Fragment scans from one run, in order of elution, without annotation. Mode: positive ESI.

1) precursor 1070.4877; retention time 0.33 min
1070.4867 203
1058.5265 352
816.4164 67
522.2545 176
503.2252 116
420.1858 999
363.1592 68
356.1742 156
326.1416 63
295.1543 81
243.0972 499
215.1019 242
187.0917 72
150.0683 225

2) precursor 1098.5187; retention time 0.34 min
1098.5172 999
1096.5389 11
1081.5198 9
1080.5128 14
969.4673 20
968.4620 56
967.4587 97
941.4329 16
940.4308 48
939.4284 91
558.2395 8
557.7409 17
478.1920 7
420.1874 11

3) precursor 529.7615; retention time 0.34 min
391.1916 242
381.1708 145
363.1581 455
356.1724 185
298.1391 147
295.1526 155
250.1041 222
215.1010 314
187.0897 210
170.0760 556
167.0607 142
150.0680 999
142.0624 386
114.0644 226

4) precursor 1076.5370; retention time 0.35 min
1059.5288 185
1058.5249 301
522.2532 163
503.2267 129
421.1891 267
420.1860 999
356.1730 191
326.1417 67
295.1527 69
244.1015 73
243.0983 447
215.1009 189
187.0899 70
150.0682 298

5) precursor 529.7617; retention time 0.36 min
527.2647 190
391.1900 212
363.1578 639
321.1441 168
298.1420 198
280.1149 179
268.1162 172
215.1015 331
187.0903 323
170.0757 522
169.0766 209
150.0681 999
142.0631 326
114.0650 203

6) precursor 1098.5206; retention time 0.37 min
1098.5189 999
1096.5608 41
969.4661 34
968.4567 74
967.4614 117
940.4299 47
939.4308 87
672.8558 15
622.0200 23
564.3652 16
540.1935 29

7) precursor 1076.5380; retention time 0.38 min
1073.4989 129
1059.5302 166
1058.5175 258
816.4167 126
522.2535 197
503.2282 115
421.1888 339
420.1873 999
356.1753 198
244.1039 109
243.0977 519
215.0995 185
187.0898 104
150.0681 388

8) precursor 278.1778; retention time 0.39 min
278.1775 330
233.1169 734
218.0918 670
205.0823 564
204.0758 325
203.0669 301
192.0725 268
191.0664 999
179.0643 347
178.0571 320
155.0633 418
117.0431 602
105.0411 576
91.0241 463

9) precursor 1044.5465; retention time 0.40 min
1027.5383 255
1026.5363 341
491.2655 135
490.2628 498
421.1894 280
420.1860 999
326.1590 154
324.1820 280
308.1494 141
243.0982 452
215.1023 100
196.1143 352
168.1167 154
150.0683 233

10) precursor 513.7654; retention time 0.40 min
491.2596 117
324.1826 158
308.1179 165
278.1040 161
215.1000 206
213.1460 125
212.1478 129
197.1180 127
196.1158 588
170.0763 337
169.1194 164
168.1172 601
150.0684 999
70.0316 199

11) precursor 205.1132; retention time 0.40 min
135.0767 94
134.0715 288
122.0660 56
121.0619 999
120.0549 102

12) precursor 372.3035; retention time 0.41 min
372.3051 48
354.2942 36
258.1924 157
240.1810 71
230.1581 42
228.2144 55
215.2029 149
214.1994 999
200.1835 78
196.1860 80
158.1324 30
144.1147 108
140.1199 29
109.0732 31

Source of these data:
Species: Moorena bouillonii
Instrument: impact HD
Material: cyanobacterial biomass
Setting: Palmyra Atoll
Shrimp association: shrimp
Latitude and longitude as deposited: 5.89 N, 162.06 W
Extract: dichloromethane-methanol (2:1)
Dataset: Moorena bouillonii extracts
MassIVE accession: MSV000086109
